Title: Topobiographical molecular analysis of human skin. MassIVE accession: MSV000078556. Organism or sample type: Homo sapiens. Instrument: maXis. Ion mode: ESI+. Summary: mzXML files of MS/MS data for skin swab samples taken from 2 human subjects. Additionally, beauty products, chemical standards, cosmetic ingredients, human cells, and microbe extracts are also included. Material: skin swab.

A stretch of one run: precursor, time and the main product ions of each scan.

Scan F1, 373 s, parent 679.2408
strong (>30%): 337.1053 365.1358
medium (5-30%): 338.1061 339.1108 366.1372
weak (<5%): 105.0340 125.1003 134.0702 137.0982 141.0912 143.1104 155.0364 164.0839 173.0949 189.1147 207.0758 232.1252 233.1498 243.0986 245.1363 251.1146 277.2119 319.1944 328.1014 335.1227 337.1552 337.2055 355.2073 367.1414 367.2437 417.3137 429.1749 626.4066 659.4288 676.3679 677.3875

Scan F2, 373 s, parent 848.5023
strong (>30%): 105.0686 117.0689 121.0647 171.0685 186.1328 190.9620 207.0747 209.1454 227.1268 269.0511 299.1017 306.1884 319.1920 339.2722 347.2135 355.2156 433.7340 493.2632 500.2289 504.1273 550.2582 550.3422 587.3615 597.9563 735.3940 754.3415 788.4145 798.3095 831.4883 831.5781
medium (5-30%): 121.1056 137.1028 160.0873 217.0157 271.1423 436.5043

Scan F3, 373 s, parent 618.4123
strong (>30%): 321.2373 438.3548
medium (5-30%): 94.0656 108.0837 120.0823 126.0886 138.0911 156.1020 161.0976 184.0717 209.1541 215.0228 268.9859 280.1545 317.1989 318.2184 322.2393 337.1087 339.2466 365.1365 366.1358 397.2299 436.3158 438.1591 439.3590 440.3642 456.3714 457.3743 482.8407 593.4338 600.4072 601.2999 601.4152 602.3165 607.7975 618.4193

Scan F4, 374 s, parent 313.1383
strong (>30%): 149.0223 149.0591
medium (5-30%): 91.0547 105.0333 121.0287 150.0274 150.0626 177.0891
weak (<5%): 92.0567 97.1026 106.0757 121.1033 125.1314 154.0749 159.1127 167.0338 169.1209 171.0112 179.1393 205.0880 217.1854 233.2438 237.2262 241.1928 243.2101 245.1425 245.2187 259.0462 271.1062 271.2011 271.2601 272.2630 277.2126 281.2444 294.0958 295.1332

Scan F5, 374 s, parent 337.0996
strong (>30%): 337.1032
medium (5-30%): 335.1236
weak (<5%): 91.0535 105.0699 109.0635 122.0701 128.9836 131.9675 141.1219 149.1278 177.0909 181.1218 181.1539 197.0121 201.0905 209.1483 213.1320 221.1131 236.0090 255.1761 295.1654 300.2236 301.2199 315.1802 319.1843 323.1754 330.7065 334.3246 335.2840

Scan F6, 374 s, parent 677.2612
strong (>30%): 337.1037 365.1353
medium (5-30%): 366.1384
weak (<5%): 105.0350 117.0724 135.0804 138.1010 163.0747 184.0770 209.0994 211.0803 241.1959 245.0682 261.1078 263.2002 273.1692 275.1135 333.1720 335.1321 335.2122 337.2078 338.1059 343.1522 351.1944 353.1923 360.2214 367.1371 395.2154 469.3238 488.3464 621.4132 674.4317 674.7762 674.8330 675.3530 675.5036

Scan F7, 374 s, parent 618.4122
strong (>30%): 337.1048 438.3564 439.3604
medium (5-30%): 92.0509 120.0795 121.0990 134.0863 138.0902 141.0770 153.0697 160.9966 177.0987 184.0662 221.0863 249.0709 321.2402 322.2397 337.1990 338.1061 338.2357 339.1096 365.1341 407.2820 408.3517 410.3491 420.3444 440.3592 456.3662 457.3703 459.3079 567.3967 600.0679 600.4064 601.4123 602.4315 616.3496

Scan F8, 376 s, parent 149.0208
strong (>30%): 149.0227
medium (5-30%): 105.0332 121.0284
weak (<5%): 107.0732 107.9721 113.9613 122.0309 123.0294 130.0062

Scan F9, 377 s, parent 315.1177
strong (>30%): 105.0332 149.0596
medium (5-30%): 95.0836 109.1020 142.1275 142.9797 150.0624 163.1455 166.9718 168.1453 177.0907 179.1393 197.0066 205.0570 226.0824 243.2133 248.9863 255.1730 260.0585 261.2204 263.2314 278.2100 279.2329 280.0422 281.2507 285.1301 297.0662 313.2139 313.3687

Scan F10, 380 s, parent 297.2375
strong (>30%): 169.1207 257.2453 279.2304
medium (5-30%): 91.9251 95.0852 96.0846 109.1010 110.1000 117.0896 119.0859 123.1154 133.1021 137.0935 139.1107 141.0818 147.1171 149.1292 151.0740 153.1284 167.1035 167.1439 177.1228 209.1555 211.1340 222.0469 232.2127 239.2390 244.1940 249.2217 251.2356 258.2437 275.2607 277.2147 278.2195 280.2334 281.0492

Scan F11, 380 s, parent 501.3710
strong (>30%): 227.1255 245.1368 313.2724 483.3644 484.3676
medium (5-30%): 117.0014 121.0710 125.0966 127.1454 131.0829 145.0985 151.1156 159.1153 166.0892 187.0888 188.1017 194.1124 210.1184 211.0907 228.1322 231.1221 233.1923 246.1400 268.2169 281.2325 314.2724 359.2045 362.2355 365.2946 423.3267 440.1548 445.3211 476.2926 485.3366 485.3714 493.7358

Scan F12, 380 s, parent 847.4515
strong (>30%): 847.4632
medium (5-30%): 125.0958 143.1057 145.0475 155.0983 184.0770 194.1151 195.1386 213.1263 223.1474 227.1275 229.2050 245.1380 246.1434 313.2706 314.2805 323.1577 326.9140 332.1544 347.0955 351.2484 365.1118 405.1386 429.1726 474.2685 498.3132 502.3843 531.3765 591.2267 592.2319 659.3694 660.3654 685.4197 807.9970 836.4769 845.4918

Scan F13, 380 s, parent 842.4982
strong (>30%): 227.1265 245.1372 313.2737 483.3669 501.3768
medium (5-30%): 97.0993 125.0957 171.1004 177.1265 189.0928 189.1147 217.1124 227.0579 241.2083 246.1431 255.1730 257.1235 293.1844 295.1886 314.2749 315.2791 317.1635 363.0949 429.1749 463.2748 484.3691 497.3078 502.3811 503.3773 570.2669 583.3883 591.2310 664.2307 685.4153 839.5291 842.5021

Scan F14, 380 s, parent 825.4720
strong (>30%): 227.1282 245.1372 313.2727 483.3687 501.3786
medium (5-30%): 125.0961 127.1118 145.0554 155.0884 171.1018 173.0865 189.1127 209.1426 223.0643 228.1298 246.1417 265.1456 277.2656 304.2017 314.2751 400.6966 447.9514 471.9160 484.3698 485.3709 487.2310 491.2077 502.3885 508.2559 515.9402 627.1083 647.3786 662.9042 677.4335 787.4992 823.5260

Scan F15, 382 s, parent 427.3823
strong (>30%): 324.3253 325.3282
medium (5-30%): 326.3285 427.3875
weak (<5%): 103.0528 109.1009 112.9617 113.9592 125.1381 133.0993 135.1163 150.1323 155.0661 155.1008 175.1122 177.1227 185.1252 186.1192 191.1406 207.1377 208.1805 213.1669 229.1900 237.1854 267.1988 291.1880 293.2135 324.2778 336.1922 354.1870 367.2416 383.1942 391.2888 411.2801 425.2791 425.3485

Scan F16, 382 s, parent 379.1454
strong (>30%): 379.1491
medium (5-30%): 119.0794 147.1171 219.1384 300.1685 363.3033
weak (<5%): 104.0076 106.0819 107.0218 121.0990 122.0702 161.0967 177.0883 177.1227 195.1179 210.1415 213.1575 217.1622 223.1356 231.1082 233.1862 238.1304 250.1673 258.2477 259.2352 265.2492 279.1627 285.1503 292.8800 301.1959 319.0749 337.1044 339.1584 364.1186 364.3155 376.2438

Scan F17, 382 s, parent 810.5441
strong (>30%): 119.0490 119.0859 133.0776 133.1006 134.0726 149.0977 167.0791 173.0923 181.0684 181.0978 184.0744 189.0528 191.1516 195.0748 207.1348 209.1483 211.1283 221.1382 227.1299 231.1687 242.1170 246.1522 250.1704 291.2208 349.1909 353.2080 385.8648 397.0001 644.1150 669.7762 693.8894 779.4636 792.5062 793.5203 794.5321 807.6052

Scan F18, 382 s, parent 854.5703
strong (>30%): 91.0538 100.0457 110.1021 127.1106 131.0852 137.0936 149.0926 189.1312 191.1764 211.1427 215.0812 247.2046 259.0815 271.1620 299.1911 383.2643 401.2262 405.1424 423.3504 442.3014 458.2790 461.2957 483.0505 509.3481 510.6208 529.2980 557.2104 562.7761 679.4895 713.4658 734.9520 745.3641 773.4258 837.5630 838.5436 851.5103

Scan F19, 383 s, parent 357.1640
strong (>30%): 105.0338 163.0748
medium (5-30%): 91.0560 119.0483 120.0533 177.0896 178.0945 183.1340 184.1444 338.3441 355.2726
weak (<5%): 103.0386 107.0856 109.1019 121.0574 133.0844 164.0751 166.1378 175.0306 230.0244 251.0642 251.2374 252.2564 266.2473 278.2198 280.2330 301.1406 305.2949 317.1564 319.2243 320.3510 323.2219 338.2465 339.2978 339.3454 355.3569

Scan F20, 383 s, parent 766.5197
strong (>30%): 766.5289
medium (5-30%): 133.0839 749.5053
weak (<5%): 105.0279 107.0856 114.1014 119.0837 122.0855 146.1084 147.0833 165.0939 178.1136 221.1195 224.1493 227.1333 239.2299 247.2038 254.0626 277.0603 297.1072 308.1850 319.2168 349.2056 355.2727 377.3245 393.7267 428.2774 433.2786 543.3497 592.2864 617.2990 685.3765 685.3922 750.5093 753.9209 762.3188

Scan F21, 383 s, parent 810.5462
strong (>30%): 810.5569
medium (5-30%): 247.2053 729.4028 793.5260 794.5462
weak (<5%): 91.0560 105.0727 119.0902 133.0849 207.1347 233.1497 248.2095 273.2316 291.2308 295.2049 295.2322 307.2085 353.2483 369.1701 375.2342 379.2231 397.2478 404.1344 405.2503 449.2946 479.2345 497.1741 509.3634 519.4413 543.2802 603.4282 618.8163 775.6435 776.1475 807.4576 807.5905

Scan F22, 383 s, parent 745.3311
strong (>30%): 745.3403
medium (5-30%): 201.1128
weak (<5%): 91.0560 102.0662 105.0371 111.0437 129.0513 171.0954 172.9588 177.0889 181.0202 183.1007 186.1382 202.1098 217.0742 227.1228 267.1759 302.2698 307.1754 328.9517 345.1271 369.1520 377.2032 401.1602 401.2266 402.1704 402.2167 405.2183 453.2265 467.3102 469.3425 585.3250 623.3040 728.4177 743.4369 743.4838

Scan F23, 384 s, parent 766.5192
strong (>30%): 766.5298
medium (5-30%): 247.2077 749.5073 750.5207
weak (<5%): 107.0814 118.0777 121.0644 122.0811 133.0865 135.1145 137.0958 161.1303 181.0629 231.1383 243.1140 249.2121 285.1669 291.2337 319.2558 380.1799 381.2350 393.2179 423.8657 441.2662 470.2740 475.3091 503.7789 565.2735 587.5010 590.2413 685.3553 739.2806 751.4950 762.9659 763.4497 764.3065

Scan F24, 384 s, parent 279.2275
strong (>30%): 149.0221 153.1265 243.2094
medium (5-30%): 91.0522 93.0301 95.0865 105.0727 107.0858 111.1182 119.0858 121.0286 121.1011 122.0327 123.1171 131.0806 135.1161 136.1152 147.1171 149.0453 149.0929 149.1359 150.0259 150.1403 154.1353 155.1046 165.1245 165.1603 177.1239 181.1191 183.1371 187.1532 193.1551 251.2330 259.2414 261.2166 263.1622

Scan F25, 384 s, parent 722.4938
strong (>30%): 722.5020
medium (5-30%): 365.1341 366.1349 379.1495 380.1556 705.4735 706.4825
weak (<5%): 111.0407 121.0639 133.0841 135.1186 163.1134 175.0927 175.1121 177.1123 184.0743 187.1104 201.1074 213.1058 228.1346 235.1332 247.2055 255.1507 265.1682 283.1724 291.2277 335.2625 367.1433 377.1995 485.3470 641.3584 678.3339 707.4750 719.3099 719.4069 720.4335

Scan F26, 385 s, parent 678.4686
strong (>30%): 365.1350 678.4763
medium (5-30%): 127.1072 247.2057 265.1612 337.1048 366.1357 379.1483 380.1505 661.4497 662.4543
weak (<5%): 105.0346 121.0671 133.0847 135.0783 145.1049 149.1318 163.1111 198.1411 219.1184 221.1360 291.2333 293.1919 298.1635 309.1883 319.2202 324.1768 338.1066 339.1053 367.1380 381.1626 489.3560 570.7571 597.3172 663.4643 676.4205

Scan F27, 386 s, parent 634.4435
strong (>30%): 617.4257 634.4513
medium (5-30%): 337.1034 618.4240
weak (<5%): 105.0674 107.0506 117.0917 118.0786 131.0711 132.0917 133.0846 149.0946 163.1099 165.0901 175.0957 177.1088 209.1175 247.2064 248.2094 254.1481 265.1604 273.2185 291.2316 319.2416 335.2503 338.1060 365.1375 424.3079 452.3770 454.3489 491.2804 573.4023 599.4224 614.4617 619.4286 632.3226

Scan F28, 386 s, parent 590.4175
strong (>30%): 573.3962 590.4247
medium (5-30%): 121.0622 133.0858 177.1106 291.2310 317.2469 335.2581 574.4003
weak (<5%): 91.0484 107.0876 117.0680 124.0816 137.0935 145.0984 155.1131 163.1480 191.1062 209.1166 221.1373 223.1057 232.1277 235.1306 247.2061 257.1680 265.1630 309.1889 353.1963 365.1361 414.2406 442.2509 447.2574 448.2613 575.3934 587.3905 588.3744

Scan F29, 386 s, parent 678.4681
strong (>30%): 337.1035 365.1340 678.4769
medium (5-30%): 177.1127 338.1084 366.1361 380.1411 661.4472
weak (<5%): 92.0642 117.0723 127.0714 128.0347 133.0847 159.1177 183.0587 215.1140 221.1348 227.1267 245.1891 254.1418 257.2541 334.2191 339.1133 359.2032 382.1517 431.2613 441.3441 455.5403 505.3384 517.2775 535.3100 590.8694 639.4231 640.3610 662.4464 676.4706

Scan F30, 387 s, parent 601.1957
strong (>30%): 601.2023
medium (5-30%): 99.1230 155.0968 162.1237 166.0942 174.9911 177.1088 189.1153 204.1411 207.1118 209.1568 261.1025 262.2463 277.2177 291.0780 313.2735 345.1935 355.2801 360.7573 365.1357 366.1375 378.2247 407.7314 422.3576 432.2279 440.3798 449.8003 516.3141 528.3238 584.4155 593.9183 594.4074 596.4045 598.3763 598.9090 599.3798

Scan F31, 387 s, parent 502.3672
strong (>30%): 359.2058 407.3341 485.3454 486.3507 502.3725
medium (5-30%): 103.0527 109.1015 121.0620 133.0881 134.0899 135.0797 137.1307 147.1171 150.9689 165.0948 175.1384 177.1134 208.1287 209.1166 245.1953 251.1492 259.1486 279.2088 289.2500 291.2318 292.2391 335.2541 337.0857 360.2093 408.3394 417.7319 421.1766 433.2081 440.1504 472.3046 487.3586

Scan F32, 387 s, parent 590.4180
strong (>30%): 573.3981 590.4260
medium (5-30%): 121.0651 133.0839 177.1130 247.2052 265.1609 291.2283 335.2535 447.2565 574.4013
weak (<5%): 91.0541 107.0485 127.1469 131.0677 135.0850 136.0851 147.0783 165.0880 175.0963 221.1392 227.1246 253.1433 260.1481 273.2151 309.1931 318.2436 353.2231 359.2032 360.2074 441.3167 448.2565 555.3906 575.4026 576.3981 588.3637

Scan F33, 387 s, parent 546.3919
strong (>30%): 529.3724 546.3979
medium (5-30%): 121.0629 133.0838 177.1120 291.2328 403.2346 404.2364 530.3754 531.3786
weak (<5%): 93.0704 107.0841 119.0853 120.0859 125.0957 135.0810 141.0746 165.0898 178.1122 211.1349 217.1591 221.1373 228.1346 235.1271 245.1362 247.2070 254.1545 261.1464 265.1611 273.2272 315.1731 335.2576 336.2628 359.1995 441.3212 544.3157

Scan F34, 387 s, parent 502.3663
strong (>30%): 359.2057 407.3352 485.3457 502.3719
medium (5-30%): 105.0686 121.0638 133.0860 177.1118 209.1179 221.1397 247.2064 291.2297 292.2321 335.2520 360.2061 424.3661 425.3665 450.2746 486.3484 499.3365
weak (<5%): 91.0484 115.0590 120.0532 135.1196 141.1101 210.1125 214.1169 239.1500 265.1973 270.1381 271.1567 408.3386 414.7749 427.3110 478.7470 487.3538

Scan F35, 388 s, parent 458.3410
strong (>30%): 315.1801 441.3180
medium (5-30%): 133.0859 147.0761 165.0879 177.1086 208.1402 209.1174 247.1989 248.2088 253.1412 261.1496 268.0703 287.2388 316.1819 335.2583 401.1622 405.3503 442.3242 458.3453
weak (<5%): 93.0685 95.0797 105.0319 121.0629 127.1095 155.0958 161.1034 175.1073 199.1246 222.1387 277.9744 279.7074 291.2348 317.1833 414.1718 443.3115

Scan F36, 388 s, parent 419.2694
strong (>30%): 105.0329 163.0742 419.2740
medium (5-30%): 164.0780 227.0518 318.1942 401.1626 417.3025
weak (<5%): 104.0663 105.0646 112.0486 123.1135 133.0821 149.0234 161.1278 165.0817 166.0891 177.1094 210.1154 220.1017 221.1315 251.0389 252.1490 260.0006 260.0936 261.1110 262.1722 269.1782 271.2306 293.1759 296.6790 301.1509 329.1895 402.2182 417.1834 417.7360

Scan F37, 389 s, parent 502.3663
strong (>30%): 359.2073 485.3448 486.3488
medium (5-30%): 121.0643 133.0853 177.1118 209.1181 221.1422 227.1268 291.2304 360.2096 408.3389
weak (<5%): 93.0723 109.0656 115.0548 118.0748 119.0827 134.0897 137.0973 165.0896 211.1282 225.1237 243.1512 253.1413 262.1337 271.1477 272.1515 292.2354 302.2664 335.2531 361.2212 406.7566 407.3343 424.3591 481.3420 487.3483

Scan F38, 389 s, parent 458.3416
strong (>30%): 315.1801 441.3212
medium (5-30%): 133.0870 165.0923 177.1105 209.1147 271.1505 291.2281 316.1819 442.3200 443.3322 458.3474
weak (<5%): 105.0340 106.0819 107.0856 121.0648 137.0958 158.1062 160.9916 178.1147 221.1337 227.1297 232.0915 235.1241 247.2023 253.1397 257.0119 265.1552 292.2355 297.1587 309.0856 335.2593 336.2614 381.3167 424.2056 433.1876

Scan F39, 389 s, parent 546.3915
strong (>30%): 529.3730 530.3769
medium (5-30%): 111.1161 119.0834 133.0850 133.1257 149.1278 155.0963 159.1127 165.0924 169.1935 175.1490 177.1129 189.1649 191.0773 201.1441 209.1174 243.1458 265.1645 272.1974 287.2119 291.1268 291.2320 298.7407 324.2466 337.1002 357.7616 385.2127 389.2661 403.2343 404.2394 444.0884 451.3610 468.3890 494.2748 509.3554

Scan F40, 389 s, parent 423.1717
strong (>30%): 423.1760
medium (5-30%): 239.1531 420.2807 421.2844
weak (<5%): 119.0880 121.0968 122.0657 133.0845 137.0632 164.0813 171.1334 177.1069 183.1207 184.0662 201.1243 205.0711 213.0769 233.1831 246.2270 248.2433 253.9296 262.1465 263.2340 267.1662 294.0344 297.2306 301.1326 305.2463 329.1934 359.2108 369.3344 371.1994 371.3048 393.1865 401.1591 405.3344
